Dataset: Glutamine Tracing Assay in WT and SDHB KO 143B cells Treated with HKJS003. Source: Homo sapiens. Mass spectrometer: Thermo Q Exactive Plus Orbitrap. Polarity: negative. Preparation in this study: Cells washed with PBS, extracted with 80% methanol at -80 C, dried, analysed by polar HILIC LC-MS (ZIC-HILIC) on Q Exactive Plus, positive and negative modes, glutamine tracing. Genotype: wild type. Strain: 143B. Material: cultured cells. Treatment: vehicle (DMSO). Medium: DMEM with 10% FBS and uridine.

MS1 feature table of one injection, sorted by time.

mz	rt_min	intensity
420.109	7.50	1.2e5
221.068	7.50	1.1e5
186.043	7.50	1.1e5
141.091	7.50	1.1e5
144.110	7.50	9.7e4
118.000	7.50	9.7e4
126.019	7.50	9.6e4
112.003	7.50	9.6e4
280.096	7.50	8.7e4
217.037	7.50	8.1e4
126.055	7.50	7.9e4
254.116	7.50	7.7e4
260.918	7.50	7.4e4
223.083	7.50	7.1e4
314.906	7.51	3.4e5
371.009	7.51	7.7e4
284.049	7.53	4.7e5
418.113	7.53	3.5e5
257.925	7.53	2.0e5
145.061	7.53	1.5e5
174.946	7.53	1.0e5
132.945	7.53	9.9e4
110.898	7.53	9.9e4
335.903	7.53	8.6e4
236.928	7.53	8.6e4
315.905	7.53	8.5e4
396.866	7.53	7.3e4
380.906	7.53	7.1e4
363.023	7.53	2.7e5
328.925	7.53	7.1e4
207.068	7.55	4.0e5
254.939	7.55	1.3e5
206.072	7.55	1.1e5
182.856	7.55	1.1e5
158.039	7.55	1.0e5
112.014	7.55	8.0e4
302.928	7.55	7.7e4
311.094	7.55	7.0e4
331.919	7.56	1.7e5
267.035	7.56	8.2e4
389.020	7.56	6.9e4
276.932	7.58	3.8e5
201.802	7.58	3.1e5
174.860	7.58	2.0e5
158.846	7.58	1.9e5
259.921	7.58	1.2e5
200.806	7.58	9.9e4
366.886	7.58	1.0e5
165.040	7.60	4.5e5
197.957	7.60	2.9e5
310.902	7.60	1.7e5
135.944	7.60	1.3e5
288.877	7.60	1.2e5
251.945	7.60	8.5e4
189.041	7.60	8.1e4
108.044	7.60	7.7e4
78.958	7.62	3.3e5
134.883	7.62	2.7e5
346.891	7.62	2.5e5
248.054	7.62	1.8e5
199.953	7.62	1.3e5
292.892	7.62	1.2e5
247.041	7.62	9.5e4
239.115	7.62	8.4e4
209.094	7.62	7.2e4
96.921	7.65	3.8e5
252.942	7.65	3.2e5
112.998	7.65	2.7e5
176.858	7.65	1.5e5
182.861	7.65	1.2e5
370.869	7.65	1.1e5
72.942	7.65	8.3e4
70.945	7.65	8.1e4
146.866	7.67	4.3e5
144.869	7.67	3.1e5
234.931	7.67	1.6e5
286.880	7.67	1.6e5
154.946	7.67	1.3e5
148.863	7.67	1.2e5
161.056	7.67	1.0e5
290.089	7.70	4.2e5
172.957	7.70	3.8e5
180.859	7.70	3.0e5
287.142	7.70	2.9e5
178.858	7.70	2.5e5
306.077	7.70	1.8e5
364.890	7.70	1.8e5
233.924	7.70	1.8e5
287.912	7.70	1.8e5
108.901	7.70	1.7e5
179.860	7.70	1.2e5
110.925	7.70	9.6e4
144.991	7.70	7.4e4
288.909	7.70	4.7e5
326.065	7.70	2.0e5
268.902	7.70	8.4e4
90.026	7.72	4.1e5
318.010	7.72	3.2e5
282.034	7.72	2.9e5
208.086	7.72	1.9e5
309.096	7.72	1.8e5
150.886	7.72	1.6e5
268.801	7.72	1.5e5
239.077	7.72	1.2e5
250.093	7.72	1.1e5
270.798	7.72	1.1e5
241.029	7.72	9.2e4
438.985	7.72	8.7e4
245.125	7.72	7.6e4
284.775	7.72	6.8e4
360.011	7.73	1.3e5
328.169	7.73	7.6e4
207.088	7.74	2.6e5
211.973	7.74	2.5e5
187.097	7.74	2.3e5
137.046	7.74	2.1e5
158.035	7.74	2.0e5
84.019	7.74	1.9e5
102.018	7.74	1.8e5
107.037	7.74	1.8e5
213.971	7.74	1.7e5
201.089	7.74	1.5e5
218.104	7.74	1.3e5
105.018	7.74	1.1e5
344.979	7.74	1.0e5
245.924	7.74	1.0e5
260.980	7.74	1.0e5
191.019	7.74	9.8e4
236.799	7.74	9.1e4
342.913	7.74	8.8e4
130.058	7.74	8.8e4
156.029	7.74	8.6e4
247.921	7.74	8.5e4
221.067	7.74	8.2e4
339.913	7.74	7.8e4
230.986	7.74	7.5e4
340.912	7.74	7.0e4
143.045	7.74	6.8e4
135.894	7.77	3.2e5
132.867	7.77	2.8e5
369.121	7.77	1.7e5
153.868	7.77	1.5e5
180.989	7.77	1.3e5
132.899	7.77	1.2e5
137.891	7.77	1.0e5
280.983	7.77	1.0e5
127.039	7.77	9.7e4
227.951	7.77	7.8e4
248.919	7.77	1.9e5
225.089	7.79	3.0e5
237.089	7.79	2.3e5
201.802	7.79	1.8e5
188.094	7.79	1.7e5
295.056	7.79	1.7e5
162.030	7.79	1.6e5
246.100	7.79	1.3e5
329.006	7.79	1.2e5
115.050	7.79	9.1e4
133.065	7.79	9.0e4
227.069	7.79	8.8e4
111.008	7.79	8.6e4
163.039	7.79	8.3e4
258.100	7.79	7.8e4
136.039	7.79	7.6e4
156.066	7.79	7.5e4
353.014	7.79	7.1e4
178.006	7.82	2.7e5
246.922	7.82	2.5e5
158.081	7.82	9.8e4
153.091	7.82	7.2e4
293.011	7.82	2.8e5
317.050	7.84	9.9e4
330.004	7.85	8.9e4
119.034	7.86	3.5e5
203.028	7.86	2.0e5
378.137	7.86	1.4e5
165.019	7.86	1.2e5
275.065	7.86	9.2e4
413.085	7.86	8.8e4
439.142	7.86	7.7e4
329.139	7.86	6.8e4
412.088	7.87	1.7e5
281.073	7.87	1.4e5
293.029	7.87	9.8e4
400.131	7.87	9.3e4
133.991	7.89	2.0e5
199.133	7.89	1.6e5
199.097	7.89	1.3e5
186.038	7.89	1.2e5
158.043	7.89	1.1e5
182.963	7.89	1.1e5
292.017	7.89	1.0e5
103.998	7.89	9.8e4
664.118	7.89	9.5e4
110.975	7.89	9.0e4
167.045	7.89	7.2e4
221.068	7.89	7.1e4
347.075	7.89	4.0e5
200.053	7.91	3.7e5
212.053	7.91	1.7e5
